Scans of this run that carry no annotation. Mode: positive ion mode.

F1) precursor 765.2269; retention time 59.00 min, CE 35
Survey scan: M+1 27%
"258.1688","4" "286.1610","8" "301.1129","100" "463.2027","6" "505.1779","4" "517.2661","6" "549.1589","55" "679.2869","10" "747.2971","3".

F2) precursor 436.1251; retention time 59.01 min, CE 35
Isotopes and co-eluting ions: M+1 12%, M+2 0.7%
"125.9871","10" "147.0374","11" "167.9604","9" "186.0793","11" "228.1268","16" "254.0476","4" "272.0880","100" "290.0915","17" "350.2010","7" "359.2126","6" "418.1922","4".

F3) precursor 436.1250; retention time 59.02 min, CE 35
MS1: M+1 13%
"125.9898","12" "146.9430","11" "168.0494","8" "169.0198","4" "186.0599","10" "228.0165","13" "254.0987","5" "272.1420","100" "290.1487","17" "350.3781","5" "359.1297","5" "418.1882","4".

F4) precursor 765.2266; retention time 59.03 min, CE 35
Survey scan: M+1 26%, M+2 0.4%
"258.0317","6" "286.0800","6" "301.1980","100" "463.0597","7" "505.0549","7" "517.2792","6" "549.2018","64" "679.1987","12" "747.3276","4".

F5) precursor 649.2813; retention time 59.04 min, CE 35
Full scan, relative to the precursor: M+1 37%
"271.1009","91" "433.2413","5" "475.2028","3" "494.3361","4" "496.2784","6" "519.1660","61" "525.3381","6" "526.2763","19" "527.3148","5" "565.1424","6" "618.2797","100" "619.2961","36".

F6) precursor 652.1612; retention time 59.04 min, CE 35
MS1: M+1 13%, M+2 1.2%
"271.0687","100" "272.1501","40" "433.1484","4" "475.2273","4" "495.2346","4" "497.3433","4" "519.1639","53" "520.2376","42" "526.2480","6" "527.2567","17" "565.1215","5" "566.1876","5" "601.2701","4" "618.0488","6" "619.2657","100" "620.3950","15" "633.2524","4".

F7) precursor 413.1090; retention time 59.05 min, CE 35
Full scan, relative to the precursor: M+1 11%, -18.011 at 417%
"167.1182","4" "185.0908","6" "192.1778","3" "192.8264","4" "211.1884","5" "213.1950","8" "243.1350","4" "251.0539","5" "253.1671","6" "255.9523","7" "257.2494","3" "271.1778","18" "275.2979","4" "302.0486","4" "309.1920","7" "312.1765","4" "314.2681","4" "325.0405","4" "329.1081","4" "337.7033","7" "339.1215","8" "345.1873","4" "347.1850","3" "349.1316","6" "352.2965","4" "355.0837","7" "366.3533","3" "367.4146","13" "368.2239","8" "369.3550","6" "374.1758","4" "377.4131","6" "394.3841","57" "395.2976","100" "397.9119","14" "403.4460","5".

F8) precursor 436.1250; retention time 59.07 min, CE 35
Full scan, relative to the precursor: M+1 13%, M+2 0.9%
"126.0009","13" "146.9787","10" "149.9928","3" "168.0293","10" "169.0579","3" "186.0657","11" "228.0100","14" "253.9319","4" "272.1605","100" "290.0674","17" "350.2516","5" "359.0924","5" "418.1611","4".

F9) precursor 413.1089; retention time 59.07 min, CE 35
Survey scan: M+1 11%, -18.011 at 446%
"161.0016","4" "162.9857","6" "169.1044","5" "173.0930","7" "185.1784","7" "187.0214","5" "201.1276","7" "229.1428","7" "241.1281","5" "268.8111","5" "271.2559","8" "285.2382","5" "287.3547","6" "298.7078","4" "325.1039","5" "332.1712","12" "335.2459","9" "339.2750","15" "341.2228","5" "342.9812","5" "351.3491","5" "353.4291","20" "354.3824","7" "355.3636","14" "364.3189","10" "367.3321","9" "368.3080","7" "369.4571","14" "370.3700","8" "377.2081","7" "381.2600","7" "394.4294","86" "395.3713","100" "396.3487","10" "398.4300","6" "402.7214","11".

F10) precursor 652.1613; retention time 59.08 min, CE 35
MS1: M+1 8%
"271.1086","100" "272.1254","21" "433.1430","5" "475.1396","3" "519.1670","67" "520.1700","22" "527.2620","8" "565.1698","5" "618.5795","4" "619.3022","39" "620.3337","5" "633.3632","4".

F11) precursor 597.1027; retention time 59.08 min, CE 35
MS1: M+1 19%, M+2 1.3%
"203.2343","4" "209.0443","3" "269.0837","5" "302.0319","6" "331.0301","4" "389.0565","11" "421.1991","3" "433.0671","100" "451.1475","8" "464.5215","5" "506.7740","3" "511.4045","9" "517.5891","4" "522.7310","5" "526.8050","3" "539.4918","4" "543.3215","4" "551.3790","5" "553.2281","96" "578.2707","22" "579.4269","11".

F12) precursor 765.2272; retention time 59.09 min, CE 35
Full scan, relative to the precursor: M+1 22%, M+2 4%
"286.1750","4" "301.1957","100" "463.1811","6" "505.2352","4" "517.2955","4" "549.1873","53" "679.3510","9" "720.9374","3" "747.1615","5".

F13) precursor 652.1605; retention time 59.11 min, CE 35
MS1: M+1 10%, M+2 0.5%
"271.1148","100" "272.1796","28" "433.0805","4" "475.2366","4" "519.1848","55" "520.2551","32" "527.2670","7" "565.1782","6" "566.1819","4" "619.2444","39" "620.3678","5" "633.2672","3".

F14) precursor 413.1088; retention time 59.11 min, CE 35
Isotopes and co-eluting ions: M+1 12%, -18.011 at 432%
"163.7934","3" "171.1584","4" "173.1589","4" "177.2059","8" "184.1136","5" "185.1837","11" "201.0476","5" "213.0784","5" "215.0412","6" "234.8432","5" "253.3011","17" "273.2543","5" "282.3426","5" "295.3662","5" "301.2849","7" "304.2627","5" "311.0799","6" "313.3629","8" "326.1759","3" "326.8446","8" "332.1705","6" "337.3631","3" "339.9307","11" "347.0334","5" "349.3554","5" "352.2479","4" "367.4423","5" "368.4107","5" "385.4603","5" "394.4816","60" "395.3261","100" "398.3488","3" "404.1887","5".

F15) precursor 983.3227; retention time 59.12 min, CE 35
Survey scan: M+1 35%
"273.1971","5" "283.0874","5" "306.9916","5" "313.1090","13" "349.2223","6" "391.4651","4" "403.2325","5" "519.2281","35" "531.4021","4" "561.2128","6" "615.5079","5" "677.4970","5" "717.1989","14" "735.3760","100" "820.1812","5" "836.1311","10" "865.5500","4" "911.9766","5" "921.4791","4" "929.5310","5" "939.5801","4" "953.6638","3" "965.3291","71".

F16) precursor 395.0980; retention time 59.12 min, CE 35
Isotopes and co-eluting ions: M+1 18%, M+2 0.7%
"119.0517","5" "126.9237","8" "146.8968","100" "147.9429","41" "213.0284","5" "230.9951","23" "232.0633","17" "255.0206","3" "274.2085","4" "291.1357","4" "292.1264","6" "377.2177","22" "378.2184","12".

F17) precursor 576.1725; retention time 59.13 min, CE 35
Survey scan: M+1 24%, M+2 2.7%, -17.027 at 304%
"182.1366","6" "202.9828","5" "226.1035","7" "230.9807","6" "272.2365","8" "285.2427","5" "291.3052","16" "310.7761","9" "375.6946","10" "389.0096","8" "394.9482","61" "395.7661","34" "396.4090","21" "397.4125","10" "405.2330","5" "415.2036","8" "446.4191","5" "447.2939","18" "465.1409","5" "472.9720","6" "493.9123","8" "500.0502","8" "510.3676","9" "515.5037","7" "517.6306","8" "521.7302","10" "523.2396","8" "530.1631","12" "532.0746","7" "541.3048","27" "545.0369","6" "546.9146","5" "558.2455","59" "559.1131","100" "559.8065","31" "567.1078","22".

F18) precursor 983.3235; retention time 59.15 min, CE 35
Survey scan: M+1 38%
"340.0038","11" "349.0860","5" "367.3337","10" "403.0522","10" "427.1169","3" "456.2328","6" "473.8113","5" "519.2062","100" "530.1063","6" "543.0825","10" "552.9490","6" "571.4479","10" "615.4948","12" "651.3741","4" "720.0458","8" "735.3262","47" "751.5011","6" "803.1669","9" "807.0354","7" "819.3835","29" "830.7268","9" "866.0106","18" "896.8894","7" "922.0050","8" "960.2708","6" "965.3489","52" "965.9805","9".

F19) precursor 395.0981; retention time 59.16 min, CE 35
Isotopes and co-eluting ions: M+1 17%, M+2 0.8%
"119.0495","5" "126.9260","9" "146.8975","100" "148.0202","46" "165.0223","7" "212.9959","6" "230.9868","22" "232.0504","19" "273.2158","3" "274.1246","5" "291.0885","4" "292.0258","4" "377.2840","15" "378.2880","10".

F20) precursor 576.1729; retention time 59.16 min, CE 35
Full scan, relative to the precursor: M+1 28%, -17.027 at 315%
"244.8134","20" "308.2734","8" "325.3748","10" "335.3449","5" "340.1537","7" "346.6613","8" "354.0748","6" "358.3994","12" "361.3812","9" "366.3295","12" "372.4138","6" "393.3905","7" "395.2087","67" "396.0596","36" "437.4206","13" "445.5437","20" "453.3668","13" "458.5269","12" "468.4623","8" "469.1992","5" "475.1884","6" "486.5601","8" "487.2162","10" "505.6039","19" "514.4510","11" "515.1329","10" "516.1259","7" "530.7922","14" "541.2161","21" "544.6354","8" "545.3729","14" "553.9811","5" "558.5195","88" "559.5106","100" "567.1624","8" "567.8348","9".

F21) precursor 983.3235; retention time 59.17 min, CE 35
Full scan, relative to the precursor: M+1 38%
"367.2691","12" "385.2217","15" "416.2279","6" "513.2711","7" "519.2656","100" "520.1721","45" "549.3232","9" "633.1696","7" "651.3269","6" "679.1725","9" "683.6793","13" "698.8851","8" "699.6555","7" "735.3770","16" "736.0992","27" "818.9270","5" "902.7659","8" "929.3314","6" "947.7034","6" "965.6807","10" "966.4263","6" "967.5581","18".

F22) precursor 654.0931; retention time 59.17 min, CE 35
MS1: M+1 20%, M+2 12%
"271.0792","94" "272.1157","96" "273.1156","73" "274.1995","3" "404.9617","4" "425.3917","5" "428.3723","3" "477.1040","10" "483.9280","5" "484.9743","7" "491.0711","6" "519.3928","24" "520.3473","46" "521.1655","100" "522.1873","26" "523.1904","17" "545.4835","4" "562.8272","7" "567.1197","27" "567.8409","4" "577.4651","5" "586.9356","7" "591.3802","5" "608.2194","15" "609.2269","11" "610.1350","5" "617.3666","4" "621.2589","13" "635.3378","52" "636.2728","10".

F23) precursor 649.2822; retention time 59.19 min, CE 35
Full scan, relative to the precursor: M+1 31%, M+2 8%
"451.2645","4" "493.3734","5" "495.3860","8" "525.3061","32" "526.2747","12" "527.3212","5" "599.4172","4" "616.5288","17" "617.3093","100" "631.2747","4".

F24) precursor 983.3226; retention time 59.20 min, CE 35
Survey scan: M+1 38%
"313.2368","24" "349.0623","26" "367.3654","8" "385.2923","22" "407.4446","5" "433.2648","10" "475.0112","11" "501.2605","8" "511.3081","5" "519.1536","100" "520.1902","17" "530.9672","5" "542.9487","12" "543.5645","6" "553.4834","11" "571.2413","26" "615.1505","19" "655.3472","6" "699.0118","7" "714.1700","13" "716.3314","6" "717.3417","19" "735.2747","86" "759.3562","9" "837.4103","5" "857.7875","11" "876.2845","6" "965.3757","22" "966.5938","26".

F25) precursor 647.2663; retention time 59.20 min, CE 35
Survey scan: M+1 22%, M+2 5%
"481.3609","4" "523.3344","4" "524.5505","10" "525.3223","100" "615.2936","12".

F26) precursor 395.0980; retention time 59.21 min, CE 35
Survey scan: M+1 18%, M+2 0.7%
"118.9504","6" "126.9339","14" "146.9073","100" "147.9535","53" "165.0515","4" "166.1445","3" "231.0561","14" "232.0986","19" "256.1818","3" "292.2468","4" "349.3736","3" "377.3150","15" "378.3757","15".

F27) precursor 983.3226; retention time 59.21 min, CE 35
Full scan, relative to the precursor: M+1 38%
"349.0450","5" "367.1865","4" "385.1067","10" "402.9993","3" "501.3812","3" "519.1530","100" "520.1399","22" "677.1786","5" "699.2925","5" "717.1394","4" "719.6882","4" "735.3502","28" "736.1053","12" "798.0629","9" "801.2090","4" "820.1643","4" "851.0178","4" "921.5902","3" "948.7494","4" "965.0156","6" "965.7157","5" "966.4386","20".

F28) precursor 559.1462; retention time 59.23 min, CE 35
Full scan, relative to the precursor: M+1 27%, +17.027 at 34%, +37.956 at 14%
"211.2197","6" "231.0414","6" "253.3193","4" "259.1898","10" "290.9775","4" "299.0850","5" "311.2891","11" "329.1214","4" "331.3871","7" "347.2670","6" "377.3629","5" "385.3637","3" "392.3305","6" "393.1383","11" "394.9424","65" "421.3799","6" "427.2803","5" "435.4854","4" "465.2820","7" "477.3141","5" "500.0268","4" "506.1149","8" "513.3198","5" "519.2379","5" "523.3711","4" "541.1113","100" "542.8528","5" "550.5358","4".

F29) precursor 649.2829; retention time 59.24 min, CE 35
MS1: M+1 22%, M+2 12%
"493.3458","5" "495.3284","8" "525.3130","33" "526.3219","22" "527.3675","10" "599.3275","5" "616.5204","15" "617.3293","100" "631.3463","9".

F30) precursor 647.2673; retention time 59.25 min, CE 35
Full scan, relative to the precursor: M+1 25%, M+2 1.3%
"481.2657","4" "525.2183","100" "615.4011","7" "629.4040","3".

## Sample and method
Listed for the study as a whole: Petroselinum crispum, blank sample
Acquired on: LTQ-FT (Thermo Fisher Scientific)
Sample: treatment: cultivation shelf grown, 15N labeled; organism: Petroselinum crispum; cultivar: Paramount; tissue: shoot
Dataset: LC-MS analysis of parsley
